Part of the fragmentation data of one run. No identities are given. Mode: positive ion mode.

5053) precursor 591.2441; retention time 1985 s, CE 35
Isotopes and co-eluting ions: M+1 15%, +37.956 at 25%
283.118 (7), 429.137 (100), 537.301 (1), 555.185 (2), 573.197 (2)

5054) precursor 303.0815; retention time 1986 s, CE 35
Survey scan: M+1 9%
96.940 (1), 139.934 (2), 140.956 (100), 144.888 (2), 163.052 (6), 285.215 (1)

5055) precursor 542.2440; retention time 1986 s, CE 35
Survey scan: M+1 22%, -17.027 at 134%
339.125 (4), 345.211 (8), 352.171 (5), 365.079 (7), 366.079 (15), 368.239 (10), 369.078 (10), 379.189 (100), 380.188 (32), 432.215 (5), 448.163 (4), 455.287 (4), 479.801 (3), 497.902 (7), 505.946 (5), 506.748 (11), 524.424 (47), 525.154 (89)

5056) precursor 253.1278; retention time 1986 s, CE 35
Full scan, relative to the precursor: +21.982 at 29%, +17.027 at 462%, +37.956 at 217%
88.969 (2), 102.962 (14), 120.964 (1), 130.996 (2), 133.019 (11), 146.980 (12), 151.040 (3), 190.917 (2), 207.053 (35), 209.009 (1), 235.097 (100)

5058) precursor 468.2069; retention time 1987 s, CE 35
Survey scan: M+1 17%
167.078 (36), 174.201 (9), 225.040 (8), 231.026 (16), 248.982 (10), 271.012 (10), 289.124 (100), 306.167 (22), 332.905 (9), 336.221 (10), 379.130 (7), 396.318 (10), 396.965 (81), 408.189 (7), 414.807 (57), 423.405 (13), 432.450 (13), 449.954 (35)

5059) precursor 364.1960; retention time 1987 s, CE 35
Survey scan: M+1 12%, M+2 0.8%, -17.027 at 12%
149.040 (26), 169.160 (26), 204.996 (62), 206.240 (26), 216.031 (22), 247.038 (19), 267.092 (24), 272.184 (33), 274.092 (33), 276.119 (97), 277.316 (88), 283.070 (53), 285.329 (70), 320.227 (73), 322.073 (34), 331.210 (71), 348.052 (100), 349.145 (69)

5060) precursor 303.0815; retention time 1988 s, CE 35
96.968 (2), 140.900 (100), 144.990 (2), 163.020 (6)

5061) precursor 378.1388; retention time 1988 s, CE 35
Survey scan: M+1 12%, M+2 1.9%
162.934 (6), 217.064 (16), 247.035 (9), 256.828 (10), 258.898 (6), 279.105 (4), 289.310 (8), 293.191 (12), 317.297 (8), 319.131 (6), 320.711 (5), 333.133 (9), 335.085 (13), 337.183 (5), 343.418 (18), 349.183 (19), 361.241 (100), 362.709 (8)

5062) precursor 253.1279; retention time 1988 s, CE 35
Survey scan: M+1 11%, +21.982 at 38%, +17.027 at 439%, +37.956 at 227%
103.021 (15), 121.004 (1), 130.971 (2), 133.050 (11), 146.926 (11), 151.031 (2), 190.979 (2), 207.057 (36), 225.112 (1), 235.009 (100)

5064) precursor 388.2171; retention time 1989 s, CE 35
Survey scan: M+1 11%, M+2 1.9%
132.989 (1), 209.030 (100), 370.150 (3), 371.021 (1)

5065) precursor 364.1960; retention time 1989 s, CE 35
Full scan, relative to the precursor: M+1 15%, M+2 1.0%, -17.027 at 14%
121.074 (10), 159.052 (9), 165.184 (12), 168.914 (12), 202.215 (37), 263.989 (17), 278.125 (8), 285.072 (14), 290.174 (10), 304.152 (7), 306.918 (8), 322.002 (12), 331.200 (20), 338.252 (18), 343.922 (11), 348.170 (100), 349.271 (20), 357.257 (11)

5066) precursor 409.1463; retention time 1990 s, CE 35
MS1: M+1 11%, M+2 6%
179.075 (6), 223.148 (4), 247.127 (24), 275.107 (4), 276.215 (14), 277.249 (14), 321.153 (5), 343.128 (4), 349.098 (15), 363.247 (8), 364.158 (22), 365.101 (39), 367.166 (53), 372.211 (7), 373.183 (13), 390.361 (29), 391.324 (100), 399.466 (5)

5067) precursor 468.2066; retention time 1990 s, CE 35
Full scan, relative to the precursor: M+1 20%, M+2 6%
167.039 (19), 185.192 (4), 231.155 (10), 271.055 (22), 277.171 (4), 289.072 (100), 294.165 (4), 305.161 (13), 306.308 (10), 393.750 (6), 396.752 (74), 414.331 (16), 414.981 (24), 431.468 (5), 432.303 (4), 433.333 (6), 450.176 (42), 459.239 (9)

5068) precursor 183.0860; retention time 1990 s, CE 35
68.950 (3), 86.963 (2), 98.989 (2), 109.022 (1), 110.962 (2), 122.942 (2), 125.032 (1), 128.891 (9), 137.073 (5), 138.970 (1), 141.908 (2), 147.023 (55), 153.073 (1), 155.061 (4), 164.936 (100)

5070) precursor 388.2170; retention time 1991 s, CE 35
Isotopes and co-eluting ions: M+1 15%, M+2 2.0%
133.021 (1), 209.039 (100), 370.148 (2), 370.951 (2)

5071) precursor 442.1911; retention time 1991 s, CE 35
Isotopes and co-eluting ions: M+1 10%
145.118 (1), 158.961 (1), 162.880 (11), 212.999 (2), 238.158 (2), 249.163 (3), 255.088 (1), 320.781 (67), 337.113 (2), 338.209 (10), 338.945 (100), 356.164 (3), 372.373 (2), 374.265 (2), 376.721 (1), 406.692 (2), 419.811 (2), 424.135 (4)

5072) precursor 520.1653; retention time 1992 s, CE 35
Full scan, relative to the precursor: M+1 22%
147.043 (20), 162.838 (18), 165.052 (20), 302.845 (6), 309.194 (31), 320.024 (12), 320.910 (100), 323.042 (37), 326.850 (5), 338.195 (6), 338.834 (68), 344.153 (6), 356.078 (7), 483.093 (4), 484.145 (11), 484.779 (29), 501.998 (19), 502.834 (12)

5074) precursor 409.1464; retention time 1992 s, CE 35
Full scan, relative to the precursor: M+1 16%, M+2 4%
177.106 (4), 178.923 (5), 180.148 (5), 235.262 (5), 247.140 (24), 276.080 (6), 277.083 (4), 279.118 (5), 287.065 (5), 318.853 (4), 339.339 (4), 363.210 (12), 364.198 (9), 365.239 (17), 366.889 (12), 373.204 (14), 390.105 (9), 391.115 (100)

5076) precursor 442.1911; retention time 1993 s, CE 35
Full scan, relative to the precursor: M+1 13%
145.077 (3), 159.013 (1), 163.119 (5), 176.936 (1), 248.805 (2), 320.375 (20), 321.002 (56), 338.225 (29), 338.954 (100), 356.182 (3), 360.143 (1), 374.221 (2), 389.314 (1), 407.006 (2), 410.949 (1), 424.125 (3), 425.001 (2)

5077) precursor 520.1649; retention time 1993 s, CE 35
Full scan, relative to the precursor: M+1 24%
146.965 (19), 162.845 (17), 165.044 (20), 302.974 (8), 308.215 (9), 309.021 (67), 320.078 (15), 320.822 (100), 323.091 (36), 326.886 (7), 337.800 (6), 339.038 (61), 356.001 (13), 483.811 (6), 484.789 (50), 501.666 (9), 502.366 (14), 503.010 (7)

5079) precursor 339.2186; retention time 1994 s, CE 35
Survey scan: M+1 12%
100.923 (39), 119.015 (2), 149.048 (2), 173.199 (7), 177.040 (6), 207.044 (3), 220.115 (1), 221.169 (54), 238.115 (2), 239.236 (39), 297.237 (2), 303.035 (3), 311.054 (2), 319.702 (1), 321.195 (100)

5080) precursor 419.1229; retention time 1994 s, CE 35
166.981 (1), 180.937 (3), 273.129 (6), 287.043 (100), 311.016 (2), 401.194 (2)

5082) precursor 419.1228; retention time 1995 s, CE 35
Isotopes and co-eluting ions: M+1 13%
167.061 (1), 180.980 (2), 273.088 (5), 286.208 (8), 287.068 (100), 298.913 (1), 311.049 (1)

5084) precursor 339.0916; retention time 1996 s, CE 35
100.037 (1), 100.999 (31), 149.013 (1), 163.003 (1), 173.117 (5), 177.075 (4), 183.081 (1), 191.147 (1), 207.197 (3), 220.134 (1), 221.172 (44), 238.099 (2), 239.151 (28), 265.106 (1), 297.243 (1), 303.064 (3), 321.085 (100)

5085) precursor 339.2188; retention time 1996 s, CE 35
100.991 (33), 149.052 (2), 163.012 (2), 165.062 (1), 173.084 (5), 177.073 (4), 183.055 (2), 191.122 (2), 207.149 (3), 221.164 (49), 239.156 (32), 279.250 (2), 293.300 (1), 297.147 (2), 303.089 (3), 321.150 (100), 322.032 (1)

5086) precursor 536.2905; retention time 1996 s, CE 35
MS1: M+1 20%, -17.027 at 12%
357.155 (100), 518.141 (3), 518.859 (6)

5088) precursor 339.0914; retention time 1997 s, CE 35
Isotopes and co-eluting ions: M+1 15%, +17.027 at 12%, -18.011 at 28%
100.979 (28), 162.806 (1), 165.117 (1), 173.120 (5), 177.086 (6), 183.087 (2), 191.140 (2), 207.049 (2), 220.233 (2), 221.157 (46), 239.127 (29), 279.094 (1), 292.823 (1), 297.253 (2), 303.190 (3), 321.049 (100)

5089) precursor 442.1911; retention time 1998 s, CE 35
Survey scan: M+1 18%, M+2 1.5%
162.806 (4), 194.926 (3), 263.212 (4), 281.262 (10), 284.822 (3), 321.016 (55), 322.021 (44), 327.220 (4), 337.980 (13), 338.852 (48), 339.920 (100), 345.213 (3), 357.220 (5), 375.192 (6), 399.096 (4), 425.177 (44), 426.099 (4), 434.324 (8)

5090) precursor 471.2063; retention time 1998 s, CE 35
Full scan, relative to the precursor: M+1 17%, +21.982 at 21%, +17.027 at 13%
159.040 (8), 223.068 (30), 245.292 (9), 272.699 (12), 290.967 (33), 294.961 (11), 297.099 (20), 305.295 (11), 309.222 (31), 320.831 (41), 339.226 (44), 381.146 (8), 385.003 (9), 395.185 (12), 427.271 (23), 435.051 (15), 453.150 (100), 457.175 (12)

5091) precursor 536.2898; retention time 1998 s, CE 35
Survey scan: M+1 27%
177.056 (2), 251.219 (1), 283.143 (1), 357.210 (100), 442.894 (1), 518.344 (5), 519.018 (6), 527.294 (1)

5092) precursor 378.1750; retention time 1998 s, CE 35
129.911 (8), 180.151 (15), 192.071 (9), 198.961 (69), 230.954 (18), 248.931 (10), 285.210 (23), 288.080 (41), 290.235 (17), 318.105 (21), 325.215 (11), 332.271 (11), 334.316 (15), 342.177 (13), 348.316 (19), 360.217 (100), 360.883 (89), 369.372 (14)

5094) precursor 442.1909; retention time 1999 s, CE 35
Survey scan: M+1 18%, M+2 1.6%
144.878 (3), 162.932 (5), 246.832 (2), 263.294 (2), 264.818 (3), 281.103 (5), 320.776 (32), 321.807 (29), 327.219 (5), 329.070 (3), 338.800 (58), 339.925 (100), 345.247 (3), 399.287 (6), 399.896 (3), 403.978 (5), 419.373 (3), 425.150 (31)

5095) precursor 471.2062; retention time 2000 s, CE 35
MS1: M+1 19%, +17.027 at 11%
158.953 (20), 177.075 (21), 222.962 (100), 291.189 (52), 294.998 (24), 297.108 (12), 303.054 (11), 309.111 (46), 320.709 (27), 329.405 (13), 338.187 (10), 339.074 (67), 369.379 (11), 409.408 (11), 427.309 (51), 435.401 (15), 453.120 (75), 462.093 (23)

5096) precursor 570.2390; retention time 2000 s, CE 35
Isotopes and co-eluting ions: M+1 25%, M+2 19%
241.082 (100), 265.054 (18), 345.150 (12), 355.187 (12), 371.283 (11), 372.339 (14), 372.941 (13), 393.361 (10), 394.345 (10), 402.992 (20), 479.661 (11), 505.356 (9), 516.658 (16), 526.857 (19), 532.267 (15), 533.952 (15), 552.187 (17), 561.862 (13)

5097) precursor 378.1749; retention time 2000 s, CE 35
110.990 (8), 136.879 (9), 198.983 (28), 216.106 (28), 237.005 (13), 245.188 (12), 263.998 (8), 264.823 (8), 306.195 (13), 311.927 (15), 320.083 (9), 325.271 (14), 335.183 (19), 342.012 (10), 343.151 (7), 347.906 (14), 360.174 (92), 360.929 (100)

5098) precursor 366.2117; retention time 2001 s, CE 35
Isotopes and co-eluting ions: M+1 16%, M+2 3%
133.139 (17), 177.033 (6), 188.008 (19), 189.006 (60), 195.040 (6), 204.945 (7), 206.083 (25), 266.021 (7), 287.250 (24), 289.731 (6), 312.007 (5), 322.172 (7), 323.985 (19), 330.123 (14), 344.240 (10), 350.090 (100), 350.768 (87), 354.384 (6)

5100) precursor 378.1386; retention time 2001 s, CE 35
110.127 (12), 130.936 (12), 147.077 (17), 180.970 (23), 199.074 (81), 212.194 (13), 215.219 (14), 216.007 (14), 239.972 (21), 258.002 (11), 262.014 (19), 297.063 (25), 299.106 (25), 314.016 (15), 319.243 (12), 332.069 (30), 360.244 (100), 361.010 (63)

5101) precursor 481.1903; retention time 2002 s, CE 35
163.185 (15), 281.804 (13), 300.793 (16), 319.231 (33), 333.156 (67), 343.070 (11), 349.088 (43), 351.250 (21), 381.178 (14), 407.502 (18), 409.179 (22), 410.477 (9), 419.219 (16), 437.190 (16), 445.246 (18), 459.295 (9), 463.273 (100), 471.772 (8)

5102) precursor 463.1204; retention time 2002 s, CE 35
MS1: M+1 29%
178.801 (2), 194.100 (3), 238.929 (2), 283.100 (47), 284.227 (7), 287.027 (100), 301.204 (10), 311.108 (3), 313.082 (3), 315.188 (31), 333.105 (4), 387.437 (2), 395.030 (8), 403.081 (2), 417.188 (4), 419.254 (2), 427.446 (3), 445.095 (43)

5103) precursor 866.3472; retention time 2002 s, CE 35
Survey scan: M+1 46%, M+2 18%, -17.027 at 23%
495.087 (38), 504.220 (62), 533.066 (53), 560.349 (38), 561.214 (58), 691.589 (71), 718.170 (44), 733.820 (41), 744.568 (33), 746.208 (100)

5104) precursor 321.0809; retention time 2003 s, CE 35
144.974 (20), 159.052 (9), 162.851 (22), 165.005 (19), 166.052 (11), 177.037 (14), 189.074 (11), 191.058 (42), 195.155 (16), 223.152 (47), 257.072 (7), 259.065 (14), 261.189 (8), 285.026 (23), 293.305 (9), 303.086 (100), 305.875 (8), 312.350 (10)

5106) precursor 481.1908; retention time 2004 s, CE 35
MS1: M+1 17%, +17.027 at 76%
187.010 (19), 282.269 (8), 314.934 (11), 319.107 (58), 333.157 (42), 337.200 (7), 347.335 (15), 351.192 (23), 372.665 (7), 404.926 (7), 407.022 (8), 409.200 (7), 421.236 (12), 437.259 (8), 445.506 (22), 463.252 (100), 465.967 (9), 471.707 (60)

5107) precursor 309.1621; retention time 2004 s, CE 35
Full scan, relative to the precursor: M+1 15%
144.973 (1), 217.085 (57), 245.210 (100), 263.077 (10), 291.166 (4)

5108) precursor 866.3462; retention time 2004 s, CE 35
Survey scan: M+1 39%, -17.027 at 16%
343.953 (38), 346.262 (60), 364.307 (56), 392.003 (100), 572.394 (38), 718.292 (59), 766.521 (99), 848.525 (81)

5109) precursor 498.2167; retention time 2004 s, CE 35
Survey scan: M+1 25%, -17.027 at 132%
158.846 (24), 205.209 (83), 258.917 (25), 276.137 (100), 277.302 (93), 296.356 (26), 335.010 (25), 335.999 (79), 349.165 (28), 366.250 (31), 368.376 (24), 425.136 (34), 462.368 (30), 475.846 (27), 479.509 (50), 480.153 (94), 481.425 (26), 491.973 (27)

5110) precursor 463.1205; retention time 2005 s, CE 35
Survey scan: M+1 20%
193.227 (3), 283.246 (36), 284.224 (2), 287.077 (100), 301.125 (8), 308.953 (4), 311.028 (2), 313.214 (8), 315.123 (21), 332.997 (6), 377.264 (4), 382.235 (2), 395.003 (2), 417.012 (5), 419.312 (4), 425.254 (2), 445.007 (30), 454.377 (2)

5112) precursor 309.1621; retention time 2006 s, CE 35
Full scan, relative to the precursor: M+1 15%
145.012 (1), 217.107 (56), 245.098 (100), 263.082 (11), 291.089 (3)

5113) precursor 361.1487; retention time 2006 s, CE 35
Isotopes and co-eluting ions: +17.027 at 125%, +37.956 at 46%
135.117 (7), 138.972 (4), 166.860 (5), 199.154 (40), 203.220 (4), 256.969 (5), 268.960 (12), 271.208 (22), 275.149 (5), 277.301 (4), 285.140 (9), 287.353 (5), 297.214 (12), 315.166 (89), 317.150 (49), 325.189 (8), 331.257 (100), 343.256 (74)

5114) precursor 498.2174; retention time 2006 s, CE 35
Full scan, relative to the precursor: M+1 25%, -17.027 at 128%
187.145 (30), 276.104 (23), 277.057 (51), 292.170 (28), 295.065 (20), 322.319 (36), 336.244 (18), 350.226 (16), 367.114 (21), 370.131 (14), 406.944 (30), 432.338 (17), 433.215 (22), 453.856 (45), 462.234 (38), 480.240 (100), 481.154 (18), 488.726 (46)

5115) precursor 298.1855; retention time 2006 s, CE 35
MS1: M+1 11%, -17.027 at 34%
111.010 (4), 131.021 (2), 150.967 (2), 169.067 (33), 181.039 (1), 223.120 (4), 241.054 (100), 253.063 (11), 254.112 (11), 281.057 (12)

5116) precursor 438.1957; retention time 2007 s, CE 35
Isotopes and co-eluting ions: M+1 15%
215.210 (21), 225.157 (26), 232.116 (21), 241.135 (36), 263.874 (16), 272.008 (17), 275.170 (75), 276.158 (100), 304.947 (12), 338.067 (16), 372.330 (41), 377.183 (19), 392.067 (28), 402.296 (32), 420.219 (75), 421.234 (29), 424.365 (27), 428.983 (61)

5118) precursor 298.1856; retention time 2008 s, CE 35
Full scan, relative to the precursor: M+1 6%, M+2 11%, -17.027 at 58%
111.062 (4), 131.069 (2), 151.078 (2), 169.084 (34), 181.071 (1), 223.138 (4), 241.073 (100), 253.091 (12), 254.112 (6), 281.152 (11)

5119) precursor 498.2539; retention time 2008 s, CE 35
175.057 (11), 187.093 (26), 205.192 (9), 272.342 (14), 277.054 (26), 295.166 (14), 331.303 (16), 336.177 (24), 348.850 (24), 368.003 (28), 400.902 (14), 408.407 (10), 417.284 (25), 444.081 (16), 463.373 (12), 480.428 (100), 481.307 (15), 489.718 (9)

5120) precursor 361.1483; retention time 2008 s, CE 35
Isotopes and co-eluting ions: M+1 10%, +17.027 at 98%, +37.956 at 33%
135.021 (8), 137.052 (12), 167.165 (14), 198.993 (46), 273.168 (10), 280.863 (4), 288.245 (5), 289.163 (11), 297.051 (12), 301.092 (10), 315.070 (60), 317.279 (16), 319.301 (9), 325.004 (6), 331.184 (64), 333.236 (8), 343.106 (100), 352.281 (8)

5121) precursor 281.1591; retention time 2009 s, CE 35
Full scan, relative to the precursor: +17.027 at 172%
127.102 (7), 148.837 (14), 151.055 (7), 155.002 (10), 165.122 (5), 167.073 (8), 199.201 (4), 199.989 (5), 205.033 (10), 208.983 (6), 220.924 (10), 235.071 (24), 239.018 (11), 242.215 (5), 245.119 (14), 253.188 (7), 262.979 (100), 265.160 (12)

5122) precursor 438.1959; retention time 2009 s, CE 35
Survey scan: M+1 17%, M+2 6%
182.154 (9), 192.065 (7), 215.255 (16), 220.030 (9), 241.007 (57), 275.243 (100), 276.271 (53), 311.992 (12), 347.959 (21), 377.278 (14), 391.340 (14), 392.060 (22), 394.170 (8), 409.034 (8), 419.177 (30), 420.191 (98), 421.201 (10), 428.949 (18)

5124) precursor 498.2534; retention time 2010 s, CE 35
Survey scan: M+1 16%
158.181 (21), 186.983 (56), 205.240 (24), 258.961 (33), 277.083 (85), 294.902 (46), 318.796 (23), 320.851 (34), 336.192 (34), 348.765 (33), 391.395 (35), 409.453 (100), 423.948 (22), 452.268 (23), 453.394 (29), 466.295 (21), 480.332 (85), 481.117 (44)

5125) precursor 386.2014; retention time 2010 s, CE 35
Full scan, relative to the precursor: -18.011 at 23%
179.089 (27), 213.041 (15), 221.973 (12), 230.988 (13), 236.800 (21), 272.152 (9), 285.320 (10), 294.892 (45), 304.155 (8), 311.229 (6), 350.186 (9), 350.951 (43), 359.373 (11), 363.292 (7), 366.102 (6), 368.218 (57), 368.960 (100), 377.142 (13)

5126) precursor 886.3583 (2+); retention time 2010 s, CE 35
484.411 (19), 485.210 (57), 507.181 (44), 607.074 (56), 614.461 (42), 615.417 (53), 817.477 (17), 868.050 (100), 915.384 (18), 932.406 (22), 933.430 (31), 1138.337 (25), 1139.305 (50), 1146.329 (17), 1147.484 (21), 1164.738 (73), 1165.589 (71), 1287.187 (44)

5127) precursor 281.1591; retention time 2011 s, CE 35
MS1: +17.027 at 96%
108.922 (6), 139.032 (6), 175.038 (9), 198.977 (6), 200.040 (12), 205.054 (11), 217.019 (10), 219.007 (11), 221.038 (9), 223.072 (24), 234.974 (31), 237.037 (9), 245.155 (27), 251.189 (7), 253.211 (24), 263.098 (100), 265.068 (16), 272.250 (7)

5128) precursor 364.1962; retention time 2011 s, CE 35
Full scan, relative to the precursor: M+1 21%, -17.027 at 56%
185.150 (83), 216.212 (53), 231.110 (22), 242.049 (24), 260.187 (28), 270.025 (24), 277.151 (30), 292.952 (24), 297.779 (41), 300.222 (39), 306.236 (27), 318.394 (37), 319.212 (50), 321.337 (23), 332.173 (99), 336.915 (55), 346.139 (100), 355.241 (31)

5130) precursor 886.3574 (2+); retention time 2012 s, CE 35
484.393 (31), 485.252 (61), 507.116 (44), 597.295 (21), 606.017 (34), 607.077 (78), 615.405 (74), 709.111 (29), 868.045 (100), 932.227 (24), 933.353 (61), 1138.084 (38), 1139.161 (70), 1147.403 (29), 1164.644 (84), 1165.583 (87), 1286.016 (26), 1287.247 (32)

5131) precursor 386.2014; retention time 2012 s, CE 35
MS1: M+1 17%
161.122 (10), 223.224 (15), 231.121 (24), 244.813 (8), 259.122 (8), 263.290 (11), 267.808 (9), 294.204 (16), 295.137 (55), 308.127 (11), 314.338 (17), 327.224 (12), 328.227 (11), 340.421 (90), 351.168 (28), 368.134 (79), 369.094 (100), 377.206 (11)

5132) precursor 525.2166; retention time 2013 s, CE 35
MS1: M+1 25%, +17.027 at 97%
327.144 (31), 345.148 (36), 349.172 (58), 363.177 (70), 391.098 (7), 393.262 (15), 394.258 (7), 407.338 (6), 409.418 (7), 410.131 (7), 453.244 (16), 465.355 (10), 479.005 (18), 481.229 (78), 489.332 (9), 492.106 (7), 507.126 (100), 516.253 (5)

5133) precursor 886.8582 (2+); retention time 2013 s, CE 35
484.561 (17), 485.278 (69), 507.103 (47), 607.098 (69), 615.369 (66), 709.146 (26), 715.425 (20), 829.387 (21), 868.338 (90), 868.977 (20), 933.485 (42), 1057.383 (19), 1139.250 (64), 1147.598 (23), 1157.027 (29), 1164.784 (19), 1165.577 (100), 1287.296 (44)

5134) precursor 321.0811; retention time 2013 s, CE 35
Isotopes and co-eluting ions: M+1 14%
144.939 (32), 158.087 (7), 162.898 (29), 176.909 (19), 178.941 (5), 181.066 (4), 182.789 (9), 191.116 (42), 195.033 (22), 203.239 (4), 205.064 (7), 221.056 (6), 223.033 (31), 262.964 (5), 275.008 (12), 285.211 (22), 293.164 (8), 303.101 (100)

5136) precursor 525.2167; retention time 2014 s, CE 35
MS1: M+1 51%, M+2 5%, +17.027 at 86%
247.163 (5), 327.223 (22), 345.108 (47), 349.250 (47), 363.039 (63), 393.096 (15), 394.884 (11), 407.479 (6), 408.925 (10), 420.256 (10), 439.228 (10), 453.230 (24), 465.455 (8), 478.675 (13), 481.230 (65), 507.128 (100), 507.900 (9), 516.058 (12)

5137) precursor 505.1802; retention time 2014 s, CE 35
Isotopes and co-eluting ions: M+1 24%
325.191 (6), 343.154 (100), 407.301 (3), 487.271 (2)

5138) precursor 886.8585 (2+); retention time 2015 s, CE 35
485.319 (52), 506.973 (29), 606.585 (23), 607.241 (53), 615.321 (57), 709.351 (15), 715.437 (15), 817.417 (14), 829.233 (16), 868.294 (66), 868.926 (24), 915.453 (16), 933.435 (41), 1139.303 (48), 1147.500 (29), 1156.750 (22), 1165.334 (100), 1287.340 (44)

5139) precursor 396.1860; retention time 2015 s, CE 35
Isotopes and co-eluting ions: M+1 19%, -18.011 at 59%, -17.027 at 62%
168.989 (16), 171.107 (47), 172.934 (7), 188.919 (10), 220.014 (15), 230.027 (8), 246.964 (16), 265.978 (8), 299.288 (17), 306.200 (9), 311.289 (9), 312.704 (7), 320.074 (9), 336.256 (8), 350.290 (11), 354.755 (9), 360.286 (10), 378.275 (100)

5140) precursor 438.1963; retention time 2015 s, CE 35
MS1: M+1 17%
257.894 (19), 278.292 (48), 298.149 (30), 319.982 (25), 320.758 (28), 326.360 (28), 350.184 (37), 353.344 (24), 369.117 (17), 386.833 (100), 396.440 (49), 405.000 (81), 408.097 (47), 412.756 (31), 422.137 (56), 423.166 (36), 431.050 (81), 431.782 (24)

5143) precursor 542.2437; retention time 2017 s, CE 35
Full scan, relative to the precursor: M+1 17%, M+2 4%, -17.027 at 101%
257.166 (5), 258.130 (4), 275.238 (4), 276.154 (4), 293.068 (2), 345.098 (6), 361.310 (2), 366.212 (5), 379.190 (2), 380.185 (4), 448.039 (2), 478.119 (2), 487.957 (2), 506.505 (5), 507.228 (15), 523.333 (5), 524.185 (19), 525.036 (100)

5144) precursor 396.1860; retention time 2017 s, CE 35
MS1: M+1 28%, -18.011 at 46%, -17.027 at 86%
171.121 (29), 181.179 (60), 199.068 (45), 262.320 (23), 263.000 (29), 315.218 (36), 324.069 (33), 332.889 (32), 346.338 (33), 349.241 (60), 351.233 (29), 355.295 (54), 361.113 (26), 366.236 (27), 377.464 (33), 378.260 (100), 379.201 (79), 384.772 (29)

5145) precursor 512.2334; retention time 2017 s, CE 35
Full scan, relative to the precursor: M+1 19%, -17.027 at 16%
183.018 (20), 290.131 (14), 315.269 (14), 347.204 (34), 349.215 (51), 350.277 (100), 351.353 (41), 360.147 (16), 424.474 (18), 431.424 (25), 451.236 (21), 452.021 (14), 466.182 (16), 469.405 (18), 474.317 (36), 494.225 (90), 495.350 (21), 496.254 (25)

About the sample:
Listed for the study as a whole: Petroselinum crispum, blank sample
Instrument: LTQ-FT (Thermo Fisher Scientific)
Sample: treatment: greenhouse grown, 15N labeled; organism: Petroselinum crispum; cultivar: Paramount
Study: LC-MS analysis of parsley
Accession: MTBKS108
